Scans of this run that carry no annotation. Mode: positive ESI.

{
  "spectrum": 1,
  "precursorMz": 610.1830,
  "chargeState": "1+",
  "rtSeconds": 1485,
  "peak_list": [[418.9955, 6], [415.0366, 9], [400.9845, 11], [355.0697, 100], [344.9763, 5], [299.0617, 18], [285.0096, 29], [281.0509, 15], [266.9993, 4], [239.0945, 14], [221.0840, 28], [184.0730, 2], [167.0555, 3], [149.0448, 17]]
}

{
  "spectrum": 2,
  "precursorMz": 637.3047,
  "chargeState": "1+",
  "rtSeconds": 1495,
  "peak_list": [[581.2409, 100], [525.1782, 44], [469.1173, 5], [393.0863, 17], [353.1875, 7], [337.0234, 7], [184.0730, 4]]
}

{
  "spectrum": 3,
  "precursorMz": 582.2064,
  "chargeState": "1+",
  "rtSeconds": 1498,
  "peak_list": [[565.5111, 8], [564.4246, 12], [537.4997, 14], [536.5801, 3], [526.2167, 44], [525.2847, 7], [524.3500, 3], [519.3483, 34], [501.4107, 4], [447.1195, 5], [441.2476, 5], [371.0677, 100], [355.0203, 4], [223.0760, 4]]
}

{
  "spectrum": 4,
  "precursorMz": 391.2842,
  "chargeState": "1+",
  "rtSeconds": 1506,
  "peak_list": [[374.0998, 4], [373.2659, 9], [346.2644, 7], [333.1985, 2], [328.2786, 3], [279.0646, 100], [260.9774, 24], [250.9746, 2], [166.9400, 20], [148.9222, 89], [113.0605, 32]]
}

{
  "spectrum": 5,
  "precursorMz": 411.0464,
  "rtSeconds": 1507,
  "peak_list": [[369.1248, 3], [327.0790, 3], [217.0179, 100]]
}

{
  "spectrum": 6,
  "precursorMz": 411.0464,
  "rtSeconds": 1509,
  "peak_list": [[394.2618, 2], [393.1403, 13], [392.3406, 3], [369.1771, 3], [366.2549, 2], [216.9718, 100]]
}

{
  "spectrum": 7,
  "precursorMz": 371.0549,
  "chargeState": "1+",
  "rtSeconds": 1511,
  "peak_list": [[355.0238, 54], [353.1595, 25], [352.4291, 7], [328.9912, 100], [326.2341, 3], [325.1930, 4], [310.8819, 14], [294.9734, 11], [259.1111, 26], [241.2043, 7], [237.0406, 3], [194.9629, 23], [146.9699, 7], [128.9751, 8]]
}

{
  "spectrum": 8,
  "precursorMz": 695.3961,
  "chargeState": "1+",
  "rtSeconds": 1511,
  "peak_list": [[695.3912, 15], [668.3825, 4], [637.3415, 100], [581.2801, 36], [525.2163, 4], [453.2891, 4], [382.6880, 4], [353.1883, 20], [284.7195, 3], [184.0735, 9], [182.1748, 3], [120.0748, 3], [117.9473, 3], [100.1121, 4]]
}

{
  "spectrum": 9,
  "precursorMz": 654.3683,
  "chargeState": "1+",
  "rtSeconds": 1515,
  "peak_list": [[637.3849, 100], [636.4050, 17], [618.2245, 5], [609.4719, 12], [596.2275, 7], [594.3643, 5], [591.5088, 22], [573.4662, 9], [556.5344, 3], [545.6411, 3], [524.4119, 3], [513.5021, 4], [469.3712, 10], [341.3364, 4]]
}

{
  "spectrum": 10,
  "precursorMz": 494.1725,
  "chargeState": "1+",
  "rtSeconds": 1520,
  "peak_list": [[477.3712, 15], [476.4239, 57], [475.8137, 41], [459.4482, 6], [458.5084, 7], [449.3049, 100], [448.3697, 17], [445.2341, 11], [436.3636, 6], [434.1553, 10], [433.2657, 8], [431.2474, 39], [418.2578, 5], [363.2800, 6]]
}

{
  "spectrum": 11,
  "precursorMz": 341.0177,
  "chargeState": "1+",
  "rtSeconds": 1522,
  "peak_list": [[326.0603, 15], [324.9158, 100], [323.2956, 32], [322.2499, 18], [299.2150, 27], [285.1388, 24], [281.2546, 24], [267.0463, 17], [243.1494, 8], [209.1100, 11], [200.9741, 10], [187.0385, 12], [172.9750, 19], [109.1502, 7]]
}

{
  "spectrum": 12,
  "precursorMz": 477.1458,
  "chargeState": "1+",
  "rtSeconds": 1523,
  "peak_list": [[460.4331, 54], [459.3304, 100], [458.3825, 21], [449.2434, 7], [434.9335, 12], [431.5191, 14], [421.2590, 7], [419.2267, 14], [418.4492, 7], [417.3523, 21], [414.3324, 12], [403.2835, 10], [389.2574, 6], [341.2121, 10]]
}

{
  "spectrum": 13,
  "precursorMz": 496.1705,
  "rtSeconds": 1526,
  "peak_list": [[479.3698, 24], [478.3792, 100], [477.5434, 8], [451.4336, 25], [447.2188, 3], [438.0525, 3], [436.2029, 5], [433.3941, 16], [425.3218, 12], [415.3595, 6], [397.4133, 4], [355.3565, 15], [283.1905, 3], [184.0652, 15]]
}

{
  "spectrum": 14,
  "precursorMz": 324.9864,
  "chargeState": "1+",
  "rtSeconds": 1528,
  "peak_list": [[308.2439, 12], [307.2194, 100], [289.2588, 19], [283.1317, 14], [281.1851, 6], [280.2267, 12], [279.3152, 12], [267.1990, 17], [265.1993, 15], [247.2999, 5], [237.1644, 7], [211.0457, 13], [165.0662, 9], [111.1073, 5]]
}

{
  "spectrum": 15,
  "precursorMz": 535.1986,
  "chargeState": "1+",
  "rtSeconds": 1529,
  "peak_list": [[518.2166, 12], [517.4450, 100], [516.7848, 38], [499.4106, 11], [494.1391, 17], [492.9024, 12], [491.3397, 9], [490.4073, 12], [477.3581, 16], [476.5110, 10], [475.4453, 22], [472.1064, 12], [341.1357, 53], [194.9869, 11]]
}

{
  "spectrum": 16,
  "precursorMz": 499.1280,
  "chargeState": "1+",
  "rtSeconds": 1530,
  "peak_list": [[482.4379, 21], [481.3167, 100], [480.3685, 32], [463.2460, 19], [457.2987, 11], [454.3975, 67], [453.4671, 55], [439.1983, 18], [436.4704, 47], [435.3440, 50], [427.2928, 20], [421.1522, 12], [367.1150, 14], [309.2045, 15]]
}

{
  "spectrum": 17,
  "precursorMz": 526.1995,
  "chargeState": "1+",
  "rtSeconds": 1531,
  "peak_list": [[509.3802, 10], [508.3541, 38], [507.4619, 11], [481.2360, 30], [470.2090, 3], [465.3005, 3], [463.3486, 10], [450.0177, 3], [449.0938, 100], [448.1676, 12], [447.2065, 4], [445.3528, 4], [341.2806, 8], [184.0729, 4]]
}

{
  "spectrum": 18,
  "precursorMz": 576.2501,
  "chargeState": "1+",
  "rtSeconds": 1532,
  "peak_list": [[559.5099, 60], [558.4804, 100], [557.5927, 24], [540.4449, 13], [531.2650, 15], [518.4570, 14], [517.2909, 11], [516.3654, 13], [513.4182, 14], [495.3991, 17], [388.3422, 12], [384.3931, 10], [319.2934, 11], [308.0412, 17]]
}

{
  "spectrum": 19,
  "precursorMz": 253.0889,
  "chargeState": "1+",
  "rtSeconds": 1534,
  "peak_list": [[235.1228, 100], [217.1189, 14], [210.9948, 77], [207.1143, 6], [197.0718, 22], [194.9905, 38], [193.0448, 26], [179.2221, 5], [169.1196, 8], [161.1138, 6], [155.1561, 5], [151.1281, 9], [137.1705, 6], [95.1323, 6]]
}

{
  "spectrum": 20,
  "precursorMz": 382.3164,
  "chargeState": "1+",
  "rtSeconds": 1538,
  "peak_list": [[365.2356, 18], [364.2912, 35], [354.1841, 4], [347.3558, 4], [341.1207, 17], [339.8031, 3], [338.1257, 7], [337.2467, 19], [323.4016, 4], [322.1304, 12], [321.2361, 3], [175.0988, 60], [139.0273, 3], [103.0258, 100]]
}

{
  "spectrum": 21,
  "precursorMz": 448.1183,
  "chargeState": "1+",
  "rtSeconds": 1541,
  "peak_list": [[362.0261, 21], [361.0258, 10], [360.0281, 6], [344.0152, 16], [343.0156, 7], [342.0160, 3], [327.9868, 3], [294.3154, 100], [259.0140, 2], [167.0556, 2], [151.0409, 3], [150.0445, 3], [149.0447, 9], [126.0216, 6]]
}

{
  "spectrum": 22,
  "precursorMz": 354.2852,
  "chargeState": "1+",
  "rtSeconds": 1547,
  "peak_list": [[337.2473, 34], [336.3257, 12], [309.3076, 4], [266.9949, 9], [175.0785, 73], [103.0235, 100]]
}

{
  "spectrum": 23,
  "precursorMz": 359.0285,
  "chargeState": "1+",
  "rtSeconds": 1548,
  "peak_list": [[342.3093, 18], [341.1941, 83], [323.2523, 14], [317.2076, 14], [315.0779, 15], [314.2378, 100], [313.1980, 22], [299.1845, 31], [298.3301, 8], [273.9778, 9], [271.2473, 22], [213.0597, 13], [133.0852, 7], [123.0385, 9]]
}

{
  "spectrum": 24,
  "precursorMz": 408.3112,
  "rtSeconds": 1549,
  "peak_list": [[391.3475, 8], [390.2425, 30], [366.1603, 4], [363.9039, 8], [363.1778, 100], [351.0785, 4], [348.1418, 4], [345.2318, 10], [278.2434, 5], [251.0533, 3], [157.0449, 3], [137.0880, 3], [99.0424, 3], [97.0937, 3]]
}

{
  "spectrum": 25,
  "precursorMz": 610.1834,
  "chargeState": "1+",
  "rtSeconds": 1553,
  "peak_list": [[418.9956, 6], [415.0365, 9], [400.9847, 10], [355.0700, 100], [344.9760, 6], [299.0620, 19], [285.0097, 30], [281.0512, 14], [266.9988, 5], [239.0950, 13], [225.0441, 2], [221.0845, 26], [167.0555, 4], [149.0450, 16]]
}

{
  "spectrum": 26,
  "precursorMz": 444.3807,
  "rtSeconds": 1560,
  "peak_list": [[429.1750, 4], [427.4030, 9], [426.4652, 12], [399.3481, 21], [384.3193, 5], [381.2665, 14], [363.3120, 4], [341.2149, 2], [321.2166, 3], [312.1165, 5], [311.3068, 100], [281.3130, 2]]
}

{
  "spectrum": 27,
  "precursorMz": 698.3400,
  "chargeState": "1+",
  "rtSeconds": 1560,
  "peak_list": [[653.2821, 73], [597.2194, 100], [541.1565, 42], [409.0618, 5], [385.1612, 4], [329.0964, 10], [184.0746, 3]]
}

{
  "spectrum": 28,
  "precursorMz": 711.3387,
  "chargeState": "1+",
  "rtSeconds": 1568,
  "peak_list": [[694.7194, 15], [693.6460, 100], [692.9004, 30], [666.7737, 61], [665.6262, 17], [658.1538, 20], [653.4042, 80], [651.4603, 29], [639.2565, 15], [623.4601, 19], [613.6039, 38], [582.4742, 21], [565.3805, 16], [414.9920, 15]]
}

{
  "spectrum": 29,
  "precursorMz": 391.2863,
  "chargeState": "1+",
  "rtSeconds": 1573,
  "peak_list": [[373.3358, 9], [346.2668, 3], [333.2038, 2], [328.2151, 2], [279.0929, 100], [261.1082, 21], [260.2487, 3], [166.9870, 24], [148.9512, 97], [113.0857, 32]]
}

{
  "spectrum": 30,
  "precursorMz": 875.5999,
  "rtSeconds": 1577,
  "peak_list": [[858.6891, 4], [857.6934, 49], [839.7888, 11], [831.7128, 4], [817.5897, 100], [816.5223, 9], [815.5237, 10], [788.6294, 7], [761.6089, 20], [731.8798, 5], [690.7714, 54], [689.6919, 5], [661.6448, 6], [631.6698, 6]]
}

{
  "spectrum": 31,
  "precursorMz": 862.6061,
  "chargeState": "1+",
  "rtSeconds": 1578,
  "peak_list": [[775.5244, 11], [677.5485, 21], [655.5624, 18], [419.8418, 4], [336.1909, 5], [234.1682, 3], [219.1750, 6], [209.0020, 3], [207.9978, 100], [184.0731, 41], [120.9659, 17], [110.0214, 5], [109.1006, 3], [95.0850, 3]]
}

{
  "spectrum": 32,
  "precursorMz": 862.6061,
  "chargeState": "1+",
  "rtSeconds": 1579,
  "peak_list": [[844.5944, 8], [818.2501, 4], [817.5139, 100], [775.5688, 10], [761.5044, 7], [677.6770, 11], [655.6298, 3], [207.8916, 3]]
}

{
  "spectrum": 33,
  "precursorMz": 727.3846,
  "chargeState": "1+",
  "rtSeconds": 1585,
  "peak_list": [[709.5084, 3], [669.3335, 52], [667.5292, 2], [654.3439, 100], [653.3895, 21], [629.6524, 7], [607.6556, 2], [598.3444, 3], [370.2158, 9], [369.1469, 12]]
}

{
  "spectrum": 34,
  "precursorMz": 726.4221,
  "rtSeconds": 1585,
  "peak_list": [[687.1984, 3], [621.3105, 5], [575.2582, 2], [574.6525, 3], [546.8321, 2], [543.4761, 2], [447.1703, 25], [413.6759, 2], [369.1828, 100], [355.4132, 2], [196.1861, 2], [181.0263, 4], [172.7959, 3], [160.0066, 2]]
}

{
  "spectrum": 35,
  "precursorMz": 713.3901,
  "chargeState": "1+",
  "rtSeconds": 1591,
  "peak_list": [[696.6627, 2], [695.5972, 10], [677.8334, 4], [668.5793, 3], [657.3508, 2], [655.4047, 100], [654.3987, 19], [653.4319, 6], [650.5626, 2], [615.5719, 3], [449.2567, 2], [371.3173, 6], [370.2422, 8], [369.1976, 5]]
}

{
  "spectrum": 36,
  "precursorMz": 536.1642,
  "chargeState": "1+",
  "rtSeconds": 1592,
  "peak_list": [[415.0365, 48], [359.0286, 14], [344.9762, 23], [341.0175, 11], [326.9654, 6], [299.0616, 100], [281.0510, 80], [239.0943, 6], [225.0431, 5], [223.0631, 10], [221.0840, 14], [167.0553, 12], [149.0448, 57], [147.0655, 5]]
}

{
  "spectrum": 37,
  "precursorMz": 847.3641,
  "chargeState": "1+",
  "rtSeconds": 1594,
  "peak_list": [[824.1061, 3], [717.2565, 3], [392.2415, 3], [369.1818, 7], [240.7385, 3], [213.0175, 3], [209.0513, 32], [195.0357, 63], [185.0769, 12], [184.0730, 100], [116.9680, 50], [114.9710, 3], [100.9451, 4], [90.0932, 3]]
}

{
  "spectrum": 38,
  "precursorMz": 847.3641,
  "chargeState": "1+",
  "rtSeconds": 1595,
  "peak_list": [[829.5518, 19], [815.5126, 27], [811.5505, 8], [797.7068, 17], [729.5641, 7], [717.3462, 7], [675.5256, 15], [662.6908, 23], [653.3484, 100], [641.2559, 12], [369.1482, 26], [209.0195, 18], [194.9433, 44], [184.0414, 7]]
}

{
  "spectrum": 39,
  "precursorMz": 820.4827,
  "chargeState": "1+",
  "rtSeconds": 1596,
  "peak_list": [[803.5505, 17], [802.5859, 65], [789.5771, 100], [788.7458, 13], [773.5624, 79], [762.3809, 10], [733.5601, 12], [697.5703, 11], [679.6261, 13], [635.7184, 93], [633.9384, 18], [627.1085, 10], [619.3770, 8], [184.0662, 9]]
}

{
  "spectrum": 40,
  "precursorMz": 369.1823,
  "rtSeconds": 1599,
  "peak_list": [[352.1255, 4], [351.2687, 57], [333.3364, 7], [327.8746, 4], [327.0788, 38], [324.2171, 14], [311.1845, 11], [310.2329, 14], [309.1258, 31], [281.2541, 6], [235.1211, 5], [195.1735, 5], [180.9901, 100], [124.9605, 5]]
}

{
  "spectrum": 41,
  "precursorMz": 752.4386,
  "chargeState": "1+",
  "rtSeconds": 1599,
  "peak_list": [[716.9664, 5], [447.1714, 27], [410.6550, 6], [369.1823, 100], [357.7825, 6], [313.2831, 8], [239.9384, 4], [202.0304, 6], [184.0733, 23], [174.9615, 5], [117.8712, 6], [104.9072, 5], [100.1121, 41], [96.9167, 5]]
}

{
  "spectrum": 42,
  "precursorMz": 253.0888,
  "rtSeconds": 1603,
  "peak_list": [[235.1285, 100], [225.2299, 6], [217.2521, 16], [210.9944, 91], [210.0736, 6], [207.2542, 8], [197.1622, 12], [194.9970, 63], [193.1327, 17], [179.1233, 9], [175.0476, 6], [169.0736, 7], [111.0192, 6], [59.0779, 34]]
}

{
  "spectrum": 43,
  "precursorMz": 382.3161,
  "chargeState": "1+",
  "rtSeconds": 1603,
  "peak_list": [[126.1456, 4], [119.0701, 4], [103.0754, 100], [100.1118, 7]]
}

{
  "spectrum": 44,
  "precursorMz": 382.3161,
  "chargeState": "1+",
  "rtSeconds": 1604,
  "peak_list": [[365.3162, 20], [364.2484, 32], [354.3185, 4], [346.4142, 4], [337.2071, 28], [326.3536, 2], [325.0244, 3], [319.2191, 3], [175.0675, 50], [103.0625, 100]]
}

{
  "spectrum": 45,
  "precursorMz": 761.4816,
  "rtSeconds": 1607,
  "peak_list": [[604.2945, 2], [482.2285, 5], [269.1534, 3], [191.1427, 13], [185.0767, 13], [184.0730, 100], [151.0750, 2], [135.0802, 10], [124.9997, 3]]
}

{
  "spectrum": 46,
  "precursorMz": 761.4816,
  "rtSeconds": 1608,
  "peak_list": [[744.2021, 10], [743.3214, 8], [716.4498, 45], [698.4772, 35], [660.3180, 7], [604.2965, 100], [576.6089, 13], [506.2298, 5], [505.1756, 6], [282.1010, 5], [281.0060, 5], [207.1295, 5], [185.0481, 7], [183.9739, 33]]
}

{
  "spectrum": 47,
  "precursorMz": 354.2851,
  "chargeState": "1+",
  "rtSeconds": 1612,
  "peak_list": [[337.2683, 32], [336.4159, 10], [309.2835, 4], [266.9863, 8], [175.1093, 64], [103.0833, 100]]
}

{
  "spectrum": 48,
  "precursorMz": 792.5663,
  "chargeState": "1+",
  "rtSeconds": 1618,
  "peak_list": [[774.6062, 10], [651.6362, 7], [608.5813, 3], [607.5812, 100], [606.7018, 18], [605.6681, 12]]
}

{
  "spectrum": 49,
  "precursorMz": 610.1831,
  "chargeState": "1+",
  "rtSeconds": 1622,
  "peak_list": [[425.3277, 2], [418.9947, 6], [415.0364, 9], [400.9841, 11], [355.0696, 100], [344.9765, 5], [299.0618, 19], [285.0096, 29], [281.0511, 16], [266.9988, 5], [239.0947, 12], [221.0841, 27], [167.0557, 3], [149.0448, 18]]
}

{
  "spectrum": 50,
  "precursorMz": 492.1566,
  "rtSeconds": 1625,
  "peak_list": [[475.3409, 5], [474.4054, 25], [473.4698, 7], [447.3239, 100], [446.7049, 8], [434.4613, 5], [429.1200, 2], [411.1486, 2], [404.1611, 2], [371.1428, 2], [338.2037, 3], [141.0831, 3]]
}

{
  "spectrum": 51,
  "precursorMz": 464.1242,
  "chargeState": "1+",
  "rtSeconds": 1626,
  "peak_list": [[447.1585, 97], [446.4059, 100], [445.3536, 45], [428.4936, 10], [427.4889, 7], [421.3427, 4], [419.2868, 59], [405.4009, 5], [404.2976, 9], [403.4245, 16], [401.3247, 6], [334.3150, 5], [310.2635, 3], [155.0534, 4]]
}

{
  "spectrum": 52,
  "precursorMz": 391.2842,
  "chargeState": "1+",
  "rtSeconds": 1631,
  "peak_list": [[374.4000, 2], [373.3224, 9], [346.3729, 3], [279.8411, 4], [279.1162, 86], [261.0267, 23], [259.9353, 2], [166.9654, 22], [148.9760, 100], [113.0613, 39], [71.0924, 11]]
}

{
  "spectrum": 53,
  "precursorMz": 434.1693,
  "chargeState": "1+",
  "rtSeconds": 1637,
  "peak_list": [[417.0993, 28], [416.4502, 5], [385.9514, 2], [385.0674, 100], [237.0732, 31]]
}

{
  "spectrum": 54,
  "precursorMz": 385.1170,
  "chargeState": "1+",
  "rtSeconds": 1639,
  "peak_list": [[324.3261, 11], [299.0616, 24], [297.0461, 5], [281.0510, 20], [237.0791, 5], [181.0709, 27], [167.0552, 3], [163.0604, 100], [149.0448, 17]]
}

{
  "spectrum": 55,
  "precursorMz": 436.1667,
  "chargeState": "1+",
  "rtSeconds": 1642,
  "peak_list": [[418.9601, 36], [417.2948, 3], [391.2246, 20], [387.8664, 3], [387.1172, 100], [386.2964, 5], [239.0326, 16], [238.0212, 5], [237.0312, 11]]
}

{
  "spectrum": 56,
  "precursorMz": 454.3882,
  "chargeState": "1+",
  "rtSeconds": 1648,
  "peak_list": [[445.3855, 2], [437.3092, 20], [436.2671, 16], [409.9928, 3], [409.1975, 31], [394.3895, 2], [391.3327, 50], [351.3914, 2], [341.3353, 3], [321.2831, 2], [134.9989, 100], [107.0840, 3], [95.0819, 8]]
}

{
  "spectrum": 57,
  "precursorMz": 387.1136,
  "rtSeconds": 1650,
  "peak_list": [[325.3295, 6], [301.0589, 32], [299.0646, 6], [299.0403, 4], [283.0486, 21], [281.0518, 6], [183.0671, 11], [182.0706, 5], [181.0710, 26], [165.0569, 53], [164.0596, 15], [163.0604, 100], [151.0415, 7], [149.0447, 17]]
}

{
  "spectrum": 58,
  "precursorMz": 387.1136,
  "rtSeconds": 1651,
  "peak_list": [[370.2464, 3], [369.3261, 12], [342.2282, 7], [331.1235, 2], [324.3353, 3], [283.0959, 9], [255.1753, 3], [165.0028, 65], [163.9768, 27], [162.9832, 100], [133.0632, 3]]
}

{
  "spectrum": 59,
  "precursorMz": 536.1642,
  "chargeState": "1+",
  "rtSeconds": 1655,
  "peak_list": [[415.0365, 47], [359.0285, 14], [344.9762, 23], [341.0176, 10], [326.9646, 7], [299.0617, 100], [281.0511, 81], [239.0944, 6], [225.0429, 4], [223.0632, 10], [221.0842, 12], [167.0552, 13], [149.0448, 57], [147.0654, 5]]
}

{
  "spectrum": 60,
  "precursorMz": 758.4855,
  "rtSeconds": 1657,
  "peak_list": [[741.3824, 7], [740.4552, 27], [699.6033, 12], [698.4615, 9], [573.5953, 8], [504.2233, 7], [503.1447, 100], [430.0514, 9], [429.0669, 40], [355.0442, 15], [340.9864, 21], [282.1494, 11], [280.9835, 74], [183.9596, 91]]
}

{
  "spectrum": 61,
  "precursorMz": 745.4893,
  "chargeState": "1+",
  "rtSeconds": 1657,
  "peak_list": [[694.6371, 2], [627.9962, 2], [588.9752, 3], [350.0210, 3], [307.0006, 3], [259.8576, 3], [234.8117, 3], [202.7838, 3], [191.1427, 100], [184.0730, 23], [163.1482, 4], [154.1689, 3], [149.0946, 6], [135.0801, 15]]
}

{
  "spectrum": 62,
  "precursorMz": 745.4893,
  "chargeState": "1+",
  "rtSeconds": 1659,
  "peak_list": [[728.4418, 10], [727.4836, 32], [713.5022, 8], [700.4325, 100], [647.5502, 11], [644.4674, 71], [643.8230, 9], [604.5597, 11], [588.2989, 32], [560.5009, 10], [532.2913, 32], [508.3947, 10], [410.2224, 32], [191.0390, 58]]
}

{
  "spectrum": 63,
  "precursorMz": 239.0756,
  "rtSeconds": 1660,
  "peak_list": [[221.1664, 100], [203.2357, 16], [196.9868, 45], [196.0860, 14], [194.2351, 7], [193.1613, 22], [181.0703, 17], [179.1003, 18], [177.1785, 15], [163.0185, 11], [151.0190, 7], [133.1031, 20], [123.1036, 12], [101.1375, 6]]
}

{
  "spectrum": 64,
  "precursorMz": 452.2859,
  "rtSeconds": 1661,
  "peak_list": [[444.1077, 6], [435.3453, 19], [434.3163, 38], [416.2608, 7], [408.1801, 4], [407.2292, 100], [406.2145, 6], [394.0176, 8], [392.4476, 5], [389.2304, 8], [371.2926, 4], [333.3896, 5], [238.1669, 4], [112.9796, 5]]
}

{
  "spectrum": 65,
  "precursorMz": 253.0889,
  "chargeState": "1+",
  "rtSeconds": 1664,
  "peak_list": [[235.8332, 11], [235.1200, 100], [225.1006, 6], [217.2034, 23], [210.9793, 85], [197.1920, 8], [195.0207, 79], [192.9688, 21], [177.0896, 5], [175.0970, 6], [168.9998, 11], [165.0472, 6], [139.1463, 5], [123.1183, 5]]
}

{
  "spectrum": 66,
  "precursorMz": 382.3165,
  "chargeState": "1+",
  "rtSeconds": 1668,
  "peak_list": [[365.4332, 9], [364.2955, 21], [350.4030, 4], [337.2968, 16], [324.3849, 3], [322.1784, 5], [298.1582, 2], [294.2749, 4], [284.2944, 3], [175.0867, 62], [125.1498, 2], [103.0550, 100]]
}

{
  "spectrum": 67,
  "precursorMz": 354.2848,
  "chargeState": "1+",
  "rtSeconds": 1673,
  "peak_list": [[337.2416, 29], [309.3041, 4], [267.0007, 17], [175.0700, 68], [103.0502, 100]]
}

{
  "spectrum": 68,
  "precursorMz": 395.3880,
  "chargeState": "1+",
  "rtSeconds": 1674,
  "peak_list": [[299.0618, 46], [281.0509, 35], [191.1790, 22], [165.1635, 16], [151.1480, 51], [149.1325, 21], [137.1324, 48], [127.1115, 13], [125.1326, 21], [123.1168, 73], [111.1169, 61], [109.1012, 100], [97.1012, 54], [95.0855, 48]]
}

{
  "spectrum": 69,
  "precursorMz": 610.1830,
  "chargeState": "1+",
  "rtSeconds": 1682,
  "peak_list": [[418.9959, 6], [415.0368, 9], [400.9842, 13], [355.0697, 100], [344.9753, 6], [311.2944, 20], [299.0618, 21], [285.0096, 35], [281.0511, 18], [266.9989, 7], [239.0946, 14], [221.0840, 30], [167.0555, 4], [149.0448, 19]]
}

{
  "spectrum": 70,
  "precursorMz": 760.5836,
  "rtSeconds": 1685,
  "peak_list": [[743.5560, 6], [742.6726, 16], [701.5697, 5], [575.5072, 45], [505.1415, 26], [504.2046, 7], [503.2743, 9], [431.1929, 9], [429.1829, 8], [355.1154, 6], [283.0779, 11], [282.0197, 6], [281.0131, 15], [184.0229, 100]]
}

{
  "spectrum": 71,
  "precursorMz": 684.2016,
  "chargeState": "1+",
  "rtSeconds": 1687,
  "peak_list": [[429.0881, 33], [400.9836, 12], [359.0281, 100], [355.0692, 62], [341.0175, 73], [299.0608, 15], [285.0092, 22], [281.0513, 13], [239.0945, 18], [225.0426, 31], [223.0642, 6], [221.0841, 38], [167.0553, 8], [149.0447, 33]]
}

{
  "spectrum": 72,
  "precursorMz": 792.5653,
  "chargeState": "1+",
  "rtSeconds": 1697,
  "peak_list": [[774.5522, 13], [761.4558, 14], [760.6116, 3], [746.4366, 5], [745.4485, 5], [716.5266, 12], [700.4900, 3], [699.4460, 7], [698.3842, 4], [651.5891, 10], [607.5768, 100], [606.5463, 18], [605.5846, 13], [509.2835, 3]]
}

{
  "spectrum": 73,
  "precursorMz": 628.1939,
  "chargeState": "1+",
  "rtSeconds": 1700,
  "peak_list": [[611.4496, 17], [610.4813, 25], [609.2546, 7], [593.1763, 34], [565.5159, 8], [564.5590, 5], [445.2069, 33], [371.0895, 76], [355.2029, 9], [342.2904, 27], [341.3792, 100], [269.2636, 6], [223.0703, 22], [207.0270, 7]]
}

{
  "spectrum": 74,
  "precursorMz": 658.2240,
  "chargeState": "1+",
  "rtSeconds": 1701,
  "peak_list": [[595.1646, 41], [447.0953, 47], [446.1008, 14], [445.0790, 14], [373.0712, 100], [372.0773, 37], [371.0809, 58], [357.0255, 34], [356.0453, 13], [355.0450, 22], [224.9819, 16], [224.0005, 11], [222.9943, 29], [207.0015, 7]]
}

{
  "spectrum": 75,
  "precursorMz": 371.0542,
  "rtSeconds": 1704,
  "peak_list": [[355.0847, 100], [353.0873, 10], [328.9984, 32], [311.0078, 6], [294.9559, 3], [259.1521, 14], [241.0738, 5], [194.9982, 6], [146.9859, 3], [128.9736, 4]]
}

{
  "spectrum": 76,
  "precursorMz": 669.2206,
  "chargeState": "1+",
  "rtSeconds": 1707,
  "peak_list": [[651.5775, 45], [650.7534, 49], [624.6227, 22], [623.8201, 17], [613.3528, 100], [611.4203, 18], [609.5240, 23], [606.3435, 37], [583.5251, 16], [571.5692, 80], [484.3936, 44], [446.1151, 20], [403.3840, 31], [195.1633, 14]]
}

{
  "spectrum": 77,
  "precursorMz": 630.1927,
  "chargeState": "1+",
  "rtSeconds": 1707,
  "peak_list": [[613.2667, 14], [612.4696, 27], [595.0632, 85], [447.1553, 43], [445.2389, 11], [373.0558, 100], [372.1706, 21], [371.0963, 45], [357.1262, 26], [355.1660, 12], [225.0805, 16], [224.0674, 10], [223.1056, 36], [207.0745, 11]]
}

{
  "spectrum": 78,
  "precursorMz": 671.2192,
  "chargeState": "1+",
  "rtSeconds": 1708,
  "peak_list": [[653.5595, 100], [652.6843, 38], [626.4696, 24], [625.6076, 22], [611.3939, 84], [597.2703, 48], [573.6198, 74], [507.2485, 26], [506.0768, 36], [490.2535, 22], [467.3581, 20], [464.2462, 20], [363.3760, 27], [325.2333, 25]]
}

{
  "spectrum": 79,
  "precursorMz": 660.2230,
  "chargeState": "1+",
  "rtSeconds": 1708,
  "peak_list": [[597.1440, 39], [449.2176, 41], [448.1229, 19], [447.1691, 34], [375.1066, 63], [374.0677, 57], [373.1076, 100], [372.0944, 31], [371.0731, 20], [359.0921, 27], [358.1612, 20], [357.0834, 32], [225.0345, 30], [223.0218, 20]]
}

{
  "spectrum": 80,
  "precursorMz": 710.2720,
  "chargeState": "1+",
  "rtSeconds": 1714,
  "peak_list": [[693.4659, 48], [692.5479, 100], [680.5986, 22], [678.5967, 26], [665.5178, 66], [650.4412, 32], [647.5565, 77], [636.1576, 32], [627.0195, 32], [623.4703, 32], [525.5305, 85], [371.1060, 35], [280.9876, 22], [222.9482, 23]]
}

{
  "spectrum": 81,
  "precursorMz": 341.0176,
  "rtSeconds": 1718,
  "peak_list": [[326.0533, 13], [325.0044, 13], [323.2519, 41], [322.3494, 12], [299.1740, 17], [285.3105, 100], [281.2592, 24], [267.2812, 44], [137.1511, 13], [123.0885, 25], [111.1407, 13], [109.1448, 27], [97.0801, 32], [95.0393, 25]]
}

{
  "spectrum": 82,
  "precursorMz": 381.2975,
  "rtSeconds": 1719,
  "peak_list": [[364.3325, 10], [363.2611, 100], [345.3605, 6], [335.4153, 7], [325.3338, 8], [323.1744, 7], [321.2231, 21], [281.2757, 4], [251.2666, 5], [239.1185, 5], [193.0999, 5], [151.1436, 7], [137.1066, 5], [123.0948, 5]]
}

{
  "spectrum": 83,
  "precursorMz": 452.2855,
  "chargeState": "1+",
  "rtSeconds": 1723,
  "peak_list": [[444.2856, 6], [435.4023, 18], [434.3931, 43], [433.6575, 11], [416.3997, 7], [410.0201, 4], [408.1725, 8], [407.2477, 100], [395.2334, 4], [394.1670, 4], [392.1638, 11], [389.2944, 11], [295.1787, 6], [279.1806, 4]]
}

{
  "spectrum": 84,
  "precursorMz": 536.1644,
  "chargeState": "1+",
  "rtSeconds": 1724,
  "peak_list": [[415.0368, 50], [359.0286, 18], [344.9762, 23], [341.0180, 11], [326.9660, 6], [299.0619, 100], [281.0513, 79], [239.0947, 6], [225.0431, 4], [223.0634, 11], [221.0843, 12], [167.0554, 13], [149.0449, 57], [147.0656, 5]]
}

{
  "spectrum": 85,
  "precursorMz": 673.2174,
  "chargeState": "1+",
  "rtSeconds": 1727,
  "peak_list": [[656.5148, 43], [655.5668, 100], [654.5855, 22], [638.4967, 46], [628.8420, 15], [613.4550, 18], [597.2909, 19], [596.0544, 18], [578.1658, 26], [484.5089, 23], [483.4378, 16], [467.4131, 19], [399.1613, 29], [382.3365, 16]]
}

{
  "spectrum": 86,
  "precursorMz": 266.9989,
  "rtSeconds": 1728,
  "peak_list": [[250.2388, 9], [249.2609, 100], [248.1895, 6], [239.2187, 8], [231.2724, 23], [225.1238, 9], [221.2379, 10], [211.0716, 38], [209.2310, 10], [207.1703, 11], [193.1393, 8], [169.1306, 22], [123.0928, 20], [99.0571, 6]]
}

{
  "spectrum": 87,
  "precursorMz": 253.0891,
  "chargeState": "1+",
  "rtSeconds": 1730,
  "peak_list": [[235.1126, 100], [217.1501, 23], [210.9590, 76], [207.2466, 11], [197.0948, 13], [195.9278, 5], [194.9580, 69], [193.0803, 18], [177.1519, 10], [168.9569, 9], [163.1552, 4], [155.0024, 5], [153.0281, 7], [147.0330, 5]]
}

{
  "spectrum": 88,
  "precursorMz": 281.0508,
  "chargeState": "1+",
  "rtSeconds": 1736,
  "peak_list": [[264.1374, 8], [263.1537, 100], [253.2332, 8], [245.2462, 17], [239.1489, 19], [236.1700, 6], [235.2281, 28], [223.0788, 20], [221.2091, 8], [211.1296, 5], [193.1817, 4], [179.1137, 4], [123.1539, 6], [105.0054, 6]]
}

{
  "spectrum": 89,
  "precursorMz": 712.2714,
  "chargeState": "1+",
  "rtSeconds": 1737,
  "peak_list": [[703.6436, 28], [694.6458, 100], [677.6555, 34], [667.6091, 41], [656.3549, 46], [654.4799, 36], [653.5640, 31], [649.6184, 51], [638.5637, 28], [631.4896, 43], [625.4229, 55], [614.6079, 77], [571.6018, 94], [191.1767, 31]]
}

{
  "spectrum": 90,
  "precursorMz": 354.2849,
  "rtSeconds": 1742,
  "peak_list": [[337.2534, 38], [336.3274, 11], [309.1851, 5], [297.0497, 5], [284.9947, 2], [266.9727, 26], [175.0505, 70], [103.0244, 100]]
}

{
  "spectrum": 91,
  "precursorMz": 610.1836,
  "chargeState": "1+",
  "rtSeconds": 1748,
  "peak_list": [[418.9945, 8], [415.0357, 9], [400.9840, 15], [355.0694, 100], [344.9754, 6], [299.0617, 22], [285.0094, 33], [281.0508, 17], [266.9988, 7], [239.0944, 13], [225.0421, 3], [221.0840, 31], [167.0553, 3], [149.0448, 18]]
}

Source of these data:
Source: Mus musculus
MS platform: LTQ Orbitrap Velos Pro
Preparation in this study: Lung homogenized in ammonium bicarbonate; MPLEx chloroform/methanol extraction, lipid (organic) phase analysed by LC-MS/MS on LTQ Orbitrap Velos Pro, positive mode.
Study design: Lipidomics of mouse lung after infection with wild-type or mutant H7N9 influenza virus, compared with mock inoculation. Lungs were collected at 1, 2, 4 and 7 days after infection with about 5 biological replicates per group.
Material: lung
Method: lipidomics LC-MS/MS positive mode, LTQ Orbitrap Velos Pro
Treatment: mock inoculation (PBS)
Time: 1 days
Data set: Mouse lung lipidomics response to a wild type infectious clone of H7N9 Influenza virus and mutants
